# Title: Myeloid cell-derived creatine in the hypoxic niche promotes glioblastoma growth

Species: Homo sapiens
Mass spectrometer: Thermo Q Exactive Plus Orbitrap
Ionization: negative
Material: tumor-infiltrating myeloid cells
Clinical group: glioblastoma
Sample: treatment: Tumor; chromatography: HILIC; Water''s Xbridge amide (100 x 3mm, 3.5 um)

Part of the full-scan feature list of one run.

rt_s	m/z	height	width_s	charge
13	284.0304	1.6e4	13	-
15	119.9856	1.7e4	9	-
15	300.0037	1.6e4	15	-
17	96.9696	1.2e5	40	-
17	173.0820	2.1e4	23	-
17	89.9960	1.6e4	10	-
19	118.9899	3.2e4	27	-
19	99.0082	2.3e4	9	-
21	60.0198	6.6e4	7	-
31	136.0404	2.6e4	57	-
31	149.0608	2.6e4	23	-
33	125.0245	1.6e4	10	-
33	65.9985	1.0e4	14	-
34	119.0007	1.0e5	12	-
34	99.0083	3.0e4	13	-
34	129.0922	2.3e4	25	-
34	144.0303	2.2e4	12	-
34	119.9856	2.0e4	8	-
34	118.0228	1.7e4	10	-
36	143.1078	2.7e4	21	-
36	151.0513	2.2e4	21	-
36	146.0249	2.1e4	55	-
36	274.9587	2.0e4	18	-
38	156.9978	1.1e5	48	-
38	156.9857	2.9e4	10	-
38	145.0619	2.5e4	33	-
38	89.9959	2.4e4	17	-
38	266.0785	2.4e4	27	-
38	192.9674	2.0e4	21	-
40	277.0073	2.4e4	25	-
40	191.1079	2.2e4	18	-
40	70.9462	1.5e4	34	-
42	174.0039	2.8e4	35	-
42	305.0234	2.7e4	36	-
42	171.0665	2.2e4	38	-
42	75.0283	1.2e4	11	-
44	119.1720	8.2e4	9	-
44	159.0664	3.0e4	84	-
44	222.0440	2.4e4	55	-
44	173.0821	1.6e4	15	-
